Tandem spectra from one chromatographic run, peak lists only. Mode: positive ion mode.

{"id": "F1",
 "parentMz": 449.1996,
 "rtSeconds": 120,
 "peaks": [[185.0629, 999], [175.0774, 661], [104.0093, 553], [203.0762, 538], [116.0294, 499], [130.0485, 495], [247.0906, 380], [157.0630, 284], [141.0298, 254], [86.0489, 151], [316.1175, 142], [205.0744, 123], [173.0986, 114], [199.0806, 86]]}

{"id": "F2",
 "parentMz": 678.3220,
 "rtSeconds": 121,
 "peaks": [[244.1070, 999], [322.0995, 772], [435.1921, 651], [678.3225, 556], [304.0876, 555], [417.1801, 533], [407.1952, 397], [235.0601, 390], [147.0409, 214], [332.1319, 212], [331.1472, 201], [389.1826, 198], [110.0294, 173], [436.1954, 165]]}

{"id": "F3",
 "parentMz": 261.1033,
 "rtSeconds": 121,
 "peaks": [[107.0063, 999], [136.0384, 967], [154.0391, 481], [155.0474, 301], [98.0151, 212], [98.9305, 176], [91.0079, 170], [113.0297, 155], [261.1021, 154], [116.9457, 151], [110.0287, 117], [70.0127, 115], [134.9585, 100], [137.0408, 94]]}

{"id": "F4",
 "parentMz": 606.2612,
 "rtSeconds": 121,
 "peaks": [[203.0758, 999], [245.0552, 892], [346.1116, 684], [231.0740, 635], [217.0573, 623], [243.1120, 296], [475.1620, 243], [328.0996, 165], [185.0633, 158], [376.1619, 156], [358.1495, 141], [140.0342, 118], [199.0434, 118], [347.1126, 114]]}

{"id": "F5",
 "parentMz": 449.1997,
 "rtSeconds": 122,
 "peaks": [[185.0630, 999], [175.0773, 797], [104.0093, 759], [116.0294, 656], [203.0760, 592], [130.0481, 527], [247.0894, 286], [141.0296, 249], [157.0632, 245], [86.0489, 149], [316.1177, 109], [173.0973, 107], [205.0749, 102], [186.0679, 85]]}

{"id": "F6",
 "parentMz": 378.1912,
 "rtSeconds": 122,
 "peaks": [[136.0385, 999], [116.0296, 201], [235.1211, 191], [137.0418, 95], [110.0294, 44], [221.0794, 34], [119.0080, 29], [236.1244, 25], [190.0934, 23], [120.0403, 23], [129.0642, 22], [70.0134, 21], [72.0292, 21], [86.0486, 20]]}

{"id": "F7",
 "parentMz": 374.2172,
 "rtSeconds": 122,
 "peaks": [[86.0488, 999], [136.0386, 615], [199.1528, 367], [129.0640, 287], [148.0254, 178], [261.1252, 147], [116.0289, 121], [83.9958, 117], [130.0123, 113], [197.1005, 107], [235.1214, 86], [84.0327, 82], [240.1139, 80], [129.0286, 59]]}

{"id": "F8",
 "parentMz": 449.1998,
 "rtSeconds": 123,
 "peaks": [[185.0634, 999], [175.0770, 749], [116.0297, 628], [130.0478, 591], [104.0094, 548], [203.0763, 389], [247.0892, 276], [157.0634, 246], [141.0293, 228], [86.0486, 157], [205.0747, 137], [173.0972, 132], [186.0646, 117], [316.1168, 104]]}

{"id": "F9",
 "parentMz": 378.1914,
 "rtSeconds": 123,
 "peaks": [[136.0386, 999], [116.0296, 209], [235.1215, 192], [137.0417, 97], [221.0796, 35], [110.0294, 34], [119.0087, 31], [236.1239, 28], [72.0294, 23], [70.0130, 22], [120.0403, 20], [129.0644, 18], [190.0955, 15], [249.0778, 13]]}

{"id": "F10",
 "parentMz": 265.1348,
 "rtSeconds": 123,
 "peaks": [[120.0410, 999], [72.0297, 422], [91.0073, 171], [86.0491, 145], [70.0134, 135], [166.0531, 128], [110.0291, 122], [175.0557, 120], [129.0637, 111], [244.1446, 109], [84.0335, 96], [136.0380, 68], [147.0773, 61], [121.0453, 55]]}

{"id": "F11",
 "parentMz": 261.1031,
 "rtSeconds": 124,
 "peaks": [[107.0063, 999], [136.0382, 954], [98.9303, 555], [154.0397, 555], [116.9455, 382], [120.0415, 329], [155.0482, 320], [86.0481, 277], [91.0078, 256], [134.9591, 243], [70.0135, 233], [113.0295, 230], [98.0145, 173], [110.0293, 165]]}

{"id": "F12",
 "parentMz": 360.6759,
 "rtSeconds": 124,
 "peaks": [[110.0290, 999], [129.0637, 984], [116.0296, 709], [86.0484, 287], [84.0328, 251], [176.0875, 247], [70.0134, 202], [226.0956, 183], [289.1421, 181], [197.1012, 158], [156.0418, 156], [251.1282, 149], [163.0427, 127], [166.0304, 124]]}

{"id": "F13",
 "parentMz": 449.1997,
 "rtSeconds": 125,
 "peaks": [[185.0629, 999], [175.0775, 687], [130.0478, 655], [104.0093, 649], [116.0298, 622], [203.0757, 512], [247.0896, 318], [157.0640, 273], [141.0300, 230], [173.0981, 141], [205.0735, 138], [86.0483, 135], [316.1172, 132], [112.0336, 90]]}

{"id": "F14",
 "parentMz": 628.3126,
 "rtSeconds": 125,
 "peaks": [[244.1437, 999], [628.3135, 759], [314.1020, 339], [147.0776, 164], [104.0093, 160], [245.1463, 131], [315.1877, 125], [226.1315, 121], [129.0639, 97], [385.1435, 70], [315.1056, 59], [344.1693, 54], [238.0965, 53], [263.0849, 45]]}

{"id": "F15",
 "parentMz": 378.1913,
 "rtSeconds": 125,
 "peaks": [[136.0386, 999], [116.0298, 227], [235.1212, 167], [137.0418, 76], [72.0294, 36], [119.0091, 32], [221.0786, 28], [110.0289, 28], [190.0938, 25], [70.0130, 22], [91.0067, 21], [236.1242, 18], [129.0634, 17], [117.0327, 15]]}

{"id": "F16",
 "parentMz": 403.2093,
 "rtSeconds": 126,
 "peaks": [[129.0641, 999], [86.0488, 581], [157.0640, 450], [171.0819, 382], [72.0294, 215], [143.0824, 197], [233.0902, 176], [110.0288, 165], [134.0076, 95], [84.0326, 67], [130.0680, 65], [70.0130, 62], [130.0121, 58], [290.1178, 50]]}

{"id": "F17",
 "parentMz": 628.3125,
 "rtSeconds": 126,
 "peaks": [[244.1438, 999], [628.3133, 752], [314.1019, 375], [104.0094, 174], [147.0776, 167], [226.1308, 137], [245.1467, 130], [315.1876, 118], [129.0634, 102], [385.1451, 56], [315.1049, 55], [238.0959, 53], [344.1685, 51], [130.0473, 44]]}

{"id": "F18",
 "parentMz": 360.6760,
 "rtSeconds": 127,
 "peaks": [[110.0291, 999], [129.0637, 780], [116.0296, 535], [176.0876, 200], [156.0428, 197], [84.0325, 186], [289.1419, 172], [226.0947, 167], [251.1283, 150], [235.0971, 142], [70.0131, 141], [86.0491, 135], [337.1388, 126], [166.0300, 124]]}

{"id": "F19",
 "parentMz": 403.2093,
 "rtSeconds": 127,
 "peaks": [[129.0638, 999], [157.0641, 468], [86.0487, 460], [171.0820, 430], [72.0292, 241], [233.0901, 180], [143.0821, 169], [110.0289, 128], [130.0675, 89], [134.0068, 79], [290.1166, 71], [130.0110, 61], [84.0325, 58], [157.0998, 51]]}

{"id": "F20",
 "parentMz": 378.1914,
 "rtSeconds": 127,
 "peaks": [[136.0385, 999], [116.0297, 199], [235.1213, 191], [137.0419, 79], [119.0089, 31], [70.0129, 31], [236.1248, 28], [72.0293, 26], [190.0929, 21], [221.0794, 19], [110.0290, 19], [91.0078, 17], [215.1126, 16], [129.0636, 15]]}

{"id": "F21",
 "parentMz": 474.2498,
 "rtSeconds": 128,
 "peaks": [[201.0963, 999], [245.0914, 990], [229.1308, 786], [229.0941, 714], [243.1114, 642], [214.0933, 569], [244.0710, 464], [212.0660, 402], [197.1011, 349], [72.0295, 338], [216.0729, 334], [102.0107, 333], [86.0489, 330], [132.0643, 315]]}

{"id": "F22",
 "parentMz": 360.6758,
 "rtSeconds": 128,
 "peaks": [[110.0290, 999], [129.0639, 767], [116.0295, 575], [176.0878, 209], [84.0325, 186], [226.0949, 182], [289.1412, 164], [156.0425, 153], [86.0487, 134], [70.0131, 133], [251.1289, 129], [337.1368, 106], [166.0302, 103], [235.0948, 102]]}

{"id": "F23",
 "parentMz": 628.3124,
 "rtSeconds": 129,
 "peaks": [[244.1436, 999], [628.3130, 797], [314.1009, 343], [104.0094, 154], [315.1871, 144], [147.0773, 142], [245.1464, 141], [226.1308, 141], [129.0639, 88], [315.1045, 73], [385.1437, 57], [238.0959, 55], [344.1686, 50], [70.0134, 30]]}

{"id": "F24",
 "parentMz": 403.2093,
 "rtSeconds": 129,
 "peaks": [[129.0641, 999], [86.0489, 409], [171.0817, 376], [157.0632, 355], [72.0293, 222], [143.0828, 159], [233.0909, 146], [110.0285, 104], [84.0333, 68], [130.0668, 62], [83.9959, 59], [290.1181, 58], [187.0783, 55], [120.0404, 55]]}

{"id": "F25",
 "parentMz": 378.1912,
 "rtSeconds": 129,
 "peaks": [[136.0385, 999], [116.0298, 213], [235.1215, 175], [137.0418, 90], [70.0133, 34], [72.0300, 31], [279.1145, 22], [119.0091, 21], [129.0639, 20], [236.1245, 20], [110.0293, 19], [215.1147, 18], [190.0949, 16], [84.0329, 16]]}

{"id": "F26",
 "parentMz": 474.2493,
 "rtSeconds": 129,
 "peaks": [[201.0959, 999], [245.0913, 917], [229.1310, 752], [229.0947, 672], [243.1115, 508], [244.0705, 470], [132.0636, 385], [214.0934, 379], [216.0730, 349], [157.0643, 348], [102.0108, 328], [86.0488, 307], [187.0787, 279], [212.0650, 271]]}

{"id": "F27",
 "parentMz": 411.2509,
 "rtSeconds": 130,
 "peaks": [[213.0980, 999], [116.0295, 195], [214.1009, 114], [70.0132, 114], [171.1180, 109], [129.0639, 87], [72.0296, 36], [110.0293, 35], [240.1114, 34], [84.0325, 28], [86.0486, 26], [183.1199, 24], [199.1159, 22], [102.0107, 20]]}

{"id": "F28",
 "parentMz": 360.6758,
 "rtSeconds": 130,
 "peaks": [[110.0289, 999], [129.0638, 794], [116.0295, 574], [176.0883, 207], [84.0328, 192], [226.0947, 178], [156.0433, 158], [70.0133, 151], [289.1410, 130], [181.0309, 114], [337.1369, 113], [251.1292, 109], [166.0291, 109], [86.0488, 106]]}

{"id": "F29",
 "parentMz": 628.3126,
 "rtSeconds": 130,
 "peaks": [[244.1436, 999], [628.3126, 759], [314.1016, 351], [104.0093, 149], [147.0778, 139], [226.1313, 135], [245.1466, 128], [315.1876, 128], [129.0637, 99], [385.1437, 69], [238.0968, 62], [344.1690, 60], [315.1044, 56], [227.0795, 32]]}

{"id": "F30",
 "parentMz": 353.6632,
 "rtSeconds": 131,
 "peaks": [[127.0479, 999], [147.0773, 689], [175.0591, 517], [260.1770, 431], [130.0480, 400], [245.0550, 298], [129.0639, 296], [104.0094, 281], [201.0973, 243], [233.0715, 204], [84.0321, 183], [86.0488, 183], [261.0713, 149], [217.0566, 148]]}

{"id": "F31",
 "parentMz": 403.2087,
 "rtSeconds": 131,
 "peaks": [[129.0639, 999], [86.0489, 623], [110.0296, 416], [157.0637, 355], [171.0821, 266], [72.0292, 244], [143.0816, 212], [84.0325, 195], [130.0112, 183], [187.0783, 148], [70.0132, 143], [83.9968, 137], [233.0894, 103], [120.0405, 99]]}

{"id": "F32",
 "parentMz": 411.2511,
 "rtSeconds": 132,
 "peaks": [[213.0981, 999], [116.0295, 173], [70.0134, 137], [214.1011, 126], [171.1179, 122], [72.0297, 51], [129.0641, 36], [199.1161, 23], [183.1196, 18], [86.0487, 17], [84.0325, 15], [240.1112, 15], [110.0281, 14], [172.1210, 13]]}

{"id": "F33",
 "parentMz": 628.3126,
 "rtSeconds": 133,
 "peaks": [[244.1435, 999], [628.3132, 802], [314.1020, 340], [147.0774, 152], [245.1473, 150], [104.0091, 135], [226.1309, 130], [344.1675, 124], [315.1881, 114], [129.0638, 112], [227.0791, 68], [315.1038, 60], [385.1439, 53], [238.0960, 51]]}

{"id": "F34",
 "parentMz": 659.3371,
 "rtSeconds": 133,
 "peaks": [[659.3385, 999], [243.0866, 747], [390.1515, 628], [373.1245, 565], [384.2139, 402], [276.1005, 387], [355.1134, 385], [258.0890, 354], [171.0819, 352], [259.0734, 334], [270.1624, 275], [512.2801, 245], [132.0386, 244], [339.1893, 234]]}

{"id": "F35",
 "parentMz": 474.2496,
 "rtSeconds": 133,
 "peaks": [[245.0915, 999], [201.0964, 729], [229.1310, 561], [243.1114, 453], [229.0946, 418], [244.0712, 385], [214.0933, 383], [216.0733, 304], [197.1004, 300], [72.0293, 282], [86.0487, 279], [132.0638, 257], [169.0657, 241], [102.0108, 228]]}

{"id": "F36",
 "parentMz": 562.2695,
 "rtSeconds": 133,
 "peaks": [[197.1008, 999], [173.0974, 966], [215.1142, 868], [249.0506, 837], [187.1153, 680], [215.0773, 607], [86.0486, 431], [201.0965, 428], [296.1807, 362], [348.1273, 314], [187.0786, 304], [316.1353, 193], [72.0293, 141], [562.2721, 130]]}

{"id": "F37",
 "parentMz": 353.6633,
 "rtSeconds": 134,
 "peaks": [[127.0478, 999], [147.0776, 683], [175.0593, 476], [260.1764, 462], [130.0479, 358], [245.0555, 292], [104.0096, 288], [129.0635, 268], [86.0488, 231], [201.0961, 230], [233.0724, 199], [84.0323, 167], [217.0575, 151], [199.0448, 134]]}

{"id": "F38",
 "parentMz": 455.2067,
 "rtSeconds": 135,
 "peaks": [[215.1142, 999], [70.0135, 143], [216.1169, 120], [83.9962, 73], [167.0499, 70], [195.0479, 67], [203.0756, 55], [169.1027, 54], [129.0636, 53], [213.0612, 48], [102.0110, 43], [241.0588, 33], [292.1115, 30], [86.0485, 29]]}

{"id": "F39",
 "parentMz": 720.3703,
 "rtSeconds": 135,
 "peaks": [[720.3707, 999], [605.3046, 512], [577.3083, 309], [253.1091, 279], [215.1143, 173], [606.3069, 160], [468.2394, 153], [235.0954, 135], [450.2290, 126], [623.3147, 126], [110.0289, 112], [129.0645, 101], [578.3144, 96], [717.3425, 94]]}

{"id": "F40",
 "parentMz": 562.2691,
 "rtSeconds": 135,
 "peaks": [[197.1007, 999], [173.0975, 903], [215.1140, 876], [249.0506, 827], [187.1151, 608], [215.0771, 574], [201.0964, 461], [86.0485, 430], [296.1808, 429], [348.1281, 368], [187.0788, 235], [316.1363, 224], [449.1806, 147], [142.0870, 140]]}

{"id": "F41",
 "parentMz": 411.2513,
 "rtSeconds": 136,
 "peaks": [[213.0980, 999], [116.0298, 164], [214.1011, 121], [171.1181, 119], [70.0134, 97], [72.0293, 38], [199.1171, 21], [129.0642, 17], [215.1038, 12], [172.1214, 12], [117.0329, 11]]}

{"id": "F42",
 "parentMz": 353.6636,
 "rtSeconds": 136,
 "peaks": [[127.0480, 999], [147.0775, 651], [175.0595, 479], [260.1773, 428], [130.0480, 392], [129.0643, 366], [245.0552, 278], [104.0090, 265], [86.0487, 237], [233.0724, 204], [201.0960, 193], [84.0325, 192], [217.0569, 164], [110.0290, 137]]}

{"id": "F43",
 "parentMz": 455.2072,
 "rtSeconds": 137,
 "peaks": [[215.1141, 999], [70.0134, 150], [216.1173, 109], [167.0500, 87], [203.0762, 80], [195.0487, 79], [169.1021, 74], [213.0619, 61], [83.9964, 61], [129.0638, 59], [241.0597, 53], [102.0111, 44], [86.0487, 41], [240.1126, 28]]}

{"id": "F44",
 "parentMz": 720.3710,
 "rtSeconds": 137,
 "peaks": [[720.3710, 999], [605.3047, 509], [577.3084, 321], [253.1091, 265], [215.1143, 212], [606.3068, 179], [235.0957, 153], [450.2271, 146], [623.3159, 140], [110.0295, 132], [129.0640, 128], [468.2418, 107], [477.1892, 100], [578.3109, 98]]}

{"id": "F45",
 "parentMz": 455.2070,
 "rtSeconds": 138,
 "peaks": [[215.1138, 999], [70.0133, 144], [216.1175, 119], [167.0505, 74], [195.0489, 70], [203.0759, 69], [169.1019, 68], [213.0619, 58], [83.9960, 55], [129.0635, 54], [241.0601, 43], [86.0491, 41], [102.0110, 36], [240.1118, 34]]}

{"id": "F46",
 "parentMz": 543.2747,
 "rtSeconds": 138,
 "peaks": [[373.1607, 999], [226.0948, 609], [244.1072, 351], [258.0876, 302], [259.0727, 278], [276.1008, 265], [198.0961, 229], [215.1143, 213], [356.1335, 201], [374.1636, 180], [187.0424, 167], [86.0489, 162], [115.0452, 142], [143.0817, 135]]}

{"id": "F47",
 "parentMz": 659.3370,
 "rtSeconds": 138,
 "peaks": [[659.3376, 999], [244.0715, 697], [243.0866, 662], [373.1246, 652], [171.0810, 529], [390.1521, 475], [259.0725, 470], [384.2141, 469], [276.1005, 443], [258.0875, 434], [157.0641, 426], [244.1062, 405], [391.1393, 400], [656.3279, 374]]}

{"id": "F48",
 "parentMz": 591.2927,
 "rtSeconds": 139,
 "peaks": [[332.1316, 999], [215.1138, 791], [591.2943, 663], [223.1309, 398], [110.0288, 285], [251.1285, 275], [424.7086, 265], [235.0695, 240], [185.0624, 228], [333.1347, 170], [216.1171, 154], [361.1840, 147], [425.2115, 127], [157.0635, 115]]}

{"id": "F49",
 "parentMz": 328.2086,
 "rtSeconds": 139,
 "peaks": [[86.0487, 999], [116.0297, 989], [185.1360, 813], [72.0294, 269], [70.0133, 148], [229.1302, 109], [120.0411, 92], [186.1391, 87], [213.1341, 62], [183.1198, 60], [117.0327, 54], [110.0287, 53], [87.0524, 50], [129.0639, 39]]}

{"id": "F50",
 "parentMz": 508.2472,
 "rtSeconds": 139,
 "peaks": [[110.0291, 999], [227.0902, 570], [508.2477, 548], [391.1989, 320], [419.1956, 194], [86.0489, 98], [209.0769, 93], [392.2022, 73], [228.0929, 68], [111.0318, 64], [156.0434, 51], [420.1987, 50], [437.2076, 48], [490.2367, 39]]}

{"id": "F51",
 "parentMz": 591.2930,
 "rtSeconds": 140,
 "peaks": [[332.1312, 999], [591.2941, 791], [215.1138, 396], [223.1308, 384], [251.1289, 285], [424.7089, 282], [110.0289, 265], [235.0692, 253], [185.0631, 236], [333.1339, 157], [361.1852, 148], [411.7195, 133], [425.2115, 131], [157.0639, 113]]}

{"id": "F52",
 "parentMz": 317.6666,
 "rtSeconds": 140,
 "peaks": [[136.0385, 999], [129.0637, 865], [244.1073, 505], [227.0788, 338], [147.0417, 222], [130.0116, 218], [292.1485, 195], [256.1450, 169], [70.0134, 160], [119.0091, 152], [84.0326, 148], [159.0802, 127], [147.0092, 115], [210.1337, 107]]}

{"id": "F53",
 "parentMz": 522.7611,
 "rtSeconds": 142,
 "peaks": [[332.1317, 999], [235.0697, 386], [86.0489, 348], [472.2343, 303], [185.0629, 280], [148.0255, 274], [242.1278, 260], [131.0799, 194], [373.1602, 184], [240.1123, 183], [157.0639, 178], [129.0637, 174], [333.1343, 171], [70.0135, 162]]}

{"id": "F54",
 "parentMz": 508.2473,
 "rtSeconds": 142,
 "peaks": [[110.0291, 999], [227.0900, 552], [508.2475, 429], [391.1989, 313], [419.1953, 186], [86.0486, 105], [209.0769, 99], [228.0928, 76], [392.2017, 70], [111.0319, 65], [156.0427, 48], [437.2060, 46], [420.1989, 45], [254.1299, 36]]}

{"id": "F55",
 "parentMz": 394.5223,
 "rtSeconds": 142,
 "peaks": [[223.1312, 999], [110.0292, 981], [130.0120, 476], [251.1290, 474], [148.0254, 460], [129.0638, 337], [361.1866, 327], [83.9962, 304], [70.0135, 299], [376.1803, 290], [84.0326, 285], [178.1039, 268], [102.0113, 261], [240.1126, 190]]}

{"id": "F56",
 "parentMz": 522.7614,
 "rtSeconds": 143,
 "peaks": [[332.1320, 999], [235.0697, 426], [86.0489, 401], [148.0255, 302], [472.2350, 294], [185.0634, 291], [242.1280, 230], [131.0800, 215], [157.0637, 205], [129.0637, 201], [373.1609, 197], [240.1120, 194], [70.0134, 171], [333.1352, 161]]}

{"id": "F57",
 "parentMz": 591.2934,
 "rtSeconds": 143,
 "peaks": [[332.1314, 999], [591.2947, 736], [223.1312, 412], [251.1292, 283], [424.7095, 267], [110.0292, 254], [235.0702, 241], [185.0632, 237], [215.1138, 171], [333.1347, 167], [425.2107, 135], [157.0634, 131], [361.1860, 131], [411.7200, 120]]}

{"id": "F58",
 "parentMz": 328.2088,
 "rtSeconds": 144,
 "peaks": [[116.0297, 999], [86.0489, 937], [185.1359, 759], [72.0295, 312], [70.0134, 163], [183.1204, 119], [229.1311, 96], [213.1337, 78], [186.1388, 67], [117.0329, 54], [110.0293, 51], [87.0521, 48], [120.0405, 44], [129.0639, 35]]}

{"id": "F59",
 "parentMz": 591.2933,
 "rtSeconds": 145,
 "peaks": [[332.1314, 999], [591.2943, 647], [223.1315, 402], [251.1289, 275], [215.1142, 262], [235.0695, 254], [424.7099, 252], [185.0628, 244], [110.0289, 241], [217.0935, 222], [243.1124, 206], [333.1345, 161], [425.2103, 142], [411.7190, 130]]}

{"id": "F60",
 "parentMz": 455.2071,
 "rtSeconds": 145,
 "peaks": [[215.1140, 999], [70.0132, 147], [216.1172, 116], [167.0497, 96], [169.1019, 93], [83.9963, 82], [195.0486, 72], [213.0617, 66], [129.0638, 58], [102.0109, 51], [86.0489, 51], [241.0601, 37], [183.1191, 36], [197.1006, 35]]}

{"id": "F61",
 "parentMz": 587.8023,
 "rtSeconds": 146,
 "peaks": [[217.0934, 999], [332.1315, 962], [215.1135, 622], [229.1312, 555], [243.1120, 510], [223.1309, 414], [229.0952, 339], [110.0292, 279], [185.0630, 270], [231.0741, 269], [424.7095, 269], [235.0697, 254], [251.1285, 241], [587.8019, 230]]}

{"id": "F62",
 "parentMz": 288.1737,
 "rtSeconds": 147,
 "peaks": [[86.0488, 999], [129.0638, 325], [118.0458, 233], [175.0770, 154], [72.0293, 109], [87.0524, 59], [143.0823, 57], [69.0178, 48], [171.0822, 47], [120.0406, 36], [162.0594, 27], [157.0636, 25], [130.0664, 24], [142.0855, 22]]}

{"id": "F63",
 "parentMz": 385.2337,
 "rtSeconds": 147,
 "peaks": [[183.1197, 999], [286.1583, 792], [70.0131, 379], [211.1186, 378], [189.0947, 294], [169.1020, 277], [197.1012, 219], [173.0614, 203], [86.0487, 178], [229.1309, 130], [184.1234, 130], [116.0297, 117], [287.1618, 113], [155.0473, 91]]}

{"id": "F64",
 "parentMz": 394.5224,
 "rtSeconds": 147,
 "peaks": [[110.0291, 999], [223.1316, 850], [130.0115, 551], [129.0639, 472], [148.0254, 452], [70.0135, 428], [84.0325, 420], [83.9962, 418], [251.1288, 386], [86.0489, 356], [102.0108, 344], [187.1154, 327], [361.1875, 309], [245.0910, 303]]}

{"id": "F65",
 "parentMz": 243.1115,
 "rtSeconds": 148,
 "peaks": [[83.9962, 999], [86.0490, 708], [132.0648, 174], [84.0341, 53], [197.0996, 47], [84.9990, 39], [110.0282, 38], [120.0420, 33], [87.0506, 24], [133.0684, 22], [134.9586, 22], [152.0721, 21], [98.9320, 18], [130.0110, 17]]}

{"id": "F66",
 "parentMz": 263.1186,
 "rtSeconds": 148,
 "peaks": [[120.0407, 999], [116.0297, 293], [103.0106, 135], [70.0131, 84], [121.0443, 63], [86.0485, 35], [110.0295, 24], [244.1462, 24], [93.0229, 19], [84.0333, 14], [147.0782, 13], [117.0333, 13], [104.0140, 13], [130.0480, 11]]}

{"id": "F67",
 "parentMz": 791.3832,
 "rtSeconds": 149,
 "peaks": [[431.2064, 999], [215.1136, 849], [187.1152, 741], [791.3839, 667], [530.2789, 551], [502.2833, 415], [316.1349, 368], [262.0833, 339], [512.2675, 319], [244.0706, 307], [217.0571, 304], [659.3273, 301], [413.1942, 295], [445.1863, 289]]}

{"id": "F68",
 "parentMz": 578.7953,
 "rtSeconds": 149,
 "peaks": [[217.0937, 999], [578.7963, 255], [218.0985, 115], [229.1314, 101], [428.2067, 88], [469.1990, 79], [70.0134, 73], [456.7390, 72], [429.2089, 72], [226.0947, 72], [337.1382, 69], [354.1640, 62], [576.2850, 60], [245.1078, 57]]}

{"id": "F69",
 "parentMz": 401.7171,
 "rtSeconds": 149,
 "peaks": [[244.1073, 999], [147.0414, 605], [136.0387, 478], [299.1906, 450], [129.0638, 358], [70.0134, 311], [84.0328, 310], [130.0117, 306], [233.1054, 249], [227.0794, 242], [181.1037, 232], [281.1791, 195], [396.2508, 146], [261.1036, 136]]}

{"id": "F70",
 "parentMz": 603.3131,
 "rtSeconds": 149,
 "peaks": [[244.1074, 999], [603.3137, 237], [197.1010, 199], [147.0414, 133], [245.1107, 127], [169.1024, 109], [407.1837, 98], [136.0387, 82], [504.2412, 69], [233.1060, 60], [261.1036, 55], [360.1800, 47], [227.0791, 44], [70.0132, 40]]}

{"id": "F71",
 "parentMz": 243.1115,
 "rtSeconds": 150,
 "peaks": [[83.9963, 999], [86.0482, 582], [132.0639, 177], [84.0326, 79], [98.9307, 76], [110.0283, 69], [149.0718, 66], [197.1004, 66], [130.0494, 61], [163.0893, 58], [70.0135, 58], [147.0802, 56], [85.0004, 49], [151.0874, 41]]}

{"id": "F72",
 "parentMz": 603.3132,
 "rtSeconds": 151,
 "peaks": [[244.1073, 999], [603.3140, 216], [197.1008, 191], [147.0413, 138], [245.1098, 124], [169.1022, 118], [407.1835, 97], [136.0386, 88], [504.2419, 63], [233.1055, 59], [261.1036, 49], [360.1795, 48], [70.0134, 47], [227.0789, 46]]}

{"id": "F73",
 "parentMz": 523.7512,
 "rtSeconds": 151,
 "peaks": [[217.0934, 999], [218.0965, 115], [133.0232, 105], [244.0710, 101], [70.0131, 92], [244.1073, 89], [129.0640, 83], [314.1556, 75], [110.0292, 68], [359.1082, 66], [227.0898, 63], [199.0806, 62], [86.0490, 58], [487.2095, 42]]}

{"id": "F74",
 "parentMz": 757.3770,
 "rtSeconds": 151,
 "peaks": [[757.3774, 999], [157.0638, 616], [411.1788, 578], [185.0630, 536], [524.2684, 497], [670.3428, 271], [573.2864, 230], [227.0791, 212], [638.3152, 158], [496.2724, 154], [282.1268, 150], [525.2720, 139], [412.1817, 131], [324.1404, 127]]}

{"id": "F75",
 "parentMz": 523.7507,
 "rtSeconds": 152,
 "peaks": [[217.0934, 999], [245.0910, 236], [110.0291, 227], [129.0639, 172], [227.0900, 168], [201.0963, 111], [218.0966, 110], [244.0711, 109], [244.1071, 109], [70.0132, 104], [133.0231, 94], [229.0947, 88], [86.0488, 85], [314.1558, 76]]}

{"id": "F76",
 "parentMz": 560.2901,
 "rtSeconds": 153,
 "peaks": [[217.0936, 999], [231.0746, 460], [203.0757, 367], [129.0640, 163], [86.0490, 158], [70.0132, 114], [218.0967, 114], [197.1007, 113], [157.1005, 111], [169.1024, 96], [230.1267, 93], [329.2038, 85], [314.1909, 62], [244.1072, 58]]}

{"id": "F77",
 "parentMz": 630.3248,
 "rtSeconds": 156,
 "peaks": [[244.1075, 999], [630.3260, 279], [147.0412, 154], [245.1098, 145], [391.1878, 104], [240.1119, 77], [387.1927, 75], [369.1806, 68], [227.0791, 54], [129.0639, 47], [484.2506, 38], [359.1956, 27], [337.1735, 26], [392.1912, 23]]}

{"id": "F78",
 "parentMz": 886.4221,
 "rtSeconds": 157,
 "peaks": [[670.3422, 999], [671.3414, 444], [886.4214, 320], [324.1405, 236], [653.3159, 215], [244.1072, 202], [437.2317, 164], [672.3411, 108], [522.2170, 96], [654.3190, 79], [573.2884, 75], [635.3033, 73], [504.2416, 70], [296.1075, 68]]}

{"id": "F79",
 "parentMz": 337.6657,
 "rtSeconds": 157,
 "peaks": [[244.1071, 999], [143.0820, 707], [147.0413, 593], [233.1048, 503], [70.0131, 294], [130.0116, 286], [136.0387, 282], [227.0795, 227], [72.0291, 184], [261.1028, 165], [245.1095, 131], [120.0404, 107], [171.0824, 101], [129.0641, 97]]}

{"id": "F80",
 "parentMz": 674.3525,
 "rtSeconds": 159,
 "peaks": [[244.1073, 999], [245.0933, 275], [233.1052, 229], [504.2409, 165], [261.1027, 136], [147.0414, 113], [505.2357, 79], [227.0792, 77], [268.1458, 71], [407.1839, 55], [171.0815, 40], [143.0818, 40], [330.1154, 37], [229.0952, 35]]}

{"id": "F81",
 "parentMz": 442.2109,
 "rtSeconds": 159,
 "peaks": [[203.0760, 999], [110.0288, 819], [217.0567, 706], [245.0549, 699], [116.0296, 490], [102.0106, 479], [253.1083, 438], [86.0488, 437], [129.0639, 422], [140.0339, 400], [235.0957, 379], [83.9963, 376], [227.0426, 316], [185.0634, 284]]}

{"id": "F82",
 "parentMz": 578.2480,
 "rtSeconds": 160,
 "peaks": [[175.0595, 999], [127.0479, 689], [203.0584, 522], [245.0550, 237], [247.1071, 235], [132.0640, 231], [136.0387, 170], [229.1313, 145], [155.0486, 132], [227.0427, 127], [217.0566, 123], [376.1071, 123], [447.1483, 119], [261.0703, 118]]}

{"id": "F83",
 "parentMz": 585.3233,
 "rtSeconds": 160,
 "peaks": [[344.1687, 999], [227.0791, 500], [199.0805, 346], [229.0948, 228], [345.1720, 193], [131.0801, 182], [242.1280, 154], [86.0490, 131], [247.1072, 113], [70.0132, 83], [226.0963, 69], [225.0986, 67], [228.0813, 62], [208.0728, 56]]}

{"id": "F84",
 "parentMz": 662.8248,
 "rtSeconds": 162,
 "peaks": [[662.8262, 999], [203.0763, 539], [231.0747, 335], [110.0292, 230], [346.1119, 229], [253.1089, 210], [605.2935, 199], [245.0553, 185], [116.0298, 167], [475.1619, 165], [605.7928, 120], [235.0960, 100], [244.1071, 98], [547.7762, 87]]}

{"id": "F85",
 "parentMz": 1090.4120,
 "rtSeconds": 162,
 "peaks": [[1090.4121, 999], [992.4340, 482], [316.1354, 254], [576.2330, 224], [993.4354, 223], [875.3492, 169], [973.3324, 160], [746.3046, 157], [792.3104, 154], [546.2392, 144], [974.4207, 108], [645.2541, 99], [415.2099, 99], [447.1846, 97]]}

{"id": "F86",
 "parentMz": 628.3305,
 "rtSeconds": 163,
 "peaks": [[415.2105, 999], [284.1063, 485], [416.2138, 232], [155.0480, 224], [186.0949, 217], [243.1122, 169], [187.0423, 80], [245.0918, 70], [285.1096, 70], [256.1088, 70], [318.1506, 70], [302.1182, 67], [397.1989, 59], [261.1268, 54]]}

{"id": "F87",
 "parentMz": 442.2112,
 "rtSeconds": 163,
 "peaks": [[203.0759, 999], [110.0292, 937], [245.0554, 805], [217.0570, 760], [116.0298, 585], [129.0638, 514], [140.0341, 460], [86.0488, 456], [102.0112, 445], [235.0955, 437], [253.1084, 420], [83.9960, 368], [227.0421, 285], [181.0312, 280]]}

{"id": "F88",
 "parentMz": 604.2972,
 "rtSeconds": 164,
 "peaks": [[261.1032, 999], [326.1561, 928], [245.0915, 784], [233.1053, 783], [227.0789, 779], [197.1010, 658], [136.0386, 655], [489.2306, 638], [604.2966, 566], [169.1019, 517], [360.1804, 432], [441.2268, 315], [226.0949, 290], [472.2361, 275]]}

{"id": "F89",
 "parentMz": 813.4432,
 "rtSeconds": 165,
 "peaks": [[528.3003, 999], [312.1765, 856], [597.3245, 535], [318.1510, 396], [217.0935, 365], [529.3035, 279], [813.4421, 260], [211.1185, 242], [598.3272, 181], [294.1644, 161], [183.1197, 153], [313.1798, 147], [383.1825, 118], [496.2727, 116]]}

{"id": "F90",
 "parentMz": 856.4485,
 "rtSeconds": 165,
 "peaks": [[643.3316, 999], [397.1989, 428], [284.1064, 419], [644.3347, 338], [856.4495, 249], [496.2726, 231], [369.2022, 142], [610.3202, 118], [398.2017, 91], [709.3917, 80], [186.0948, 70], [645.3365, 67], [497.2323, 62], [497.2738, 59]]}

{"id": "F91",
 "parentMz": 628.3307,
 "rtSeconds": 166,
 "peaks": [[415.2104, 999], [284.1066, 481], [245.0912, 347], [155.0478, 234], [416.2138, 222], [243.1120, 142], [186.0952, 125], [136.0389, 105], [187.0428, 99], [70.0136, 89], [256.1089, 80], [318.1512, 75], [285.1098, 65], [397.1996, 65]]}

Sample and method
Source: Paenibacillus peoriae
Instrument: impact HD
Setting: growth temperature 28 C
Extract: water
Medium: DSMZ medium 535
Strain: DSM 8320
Data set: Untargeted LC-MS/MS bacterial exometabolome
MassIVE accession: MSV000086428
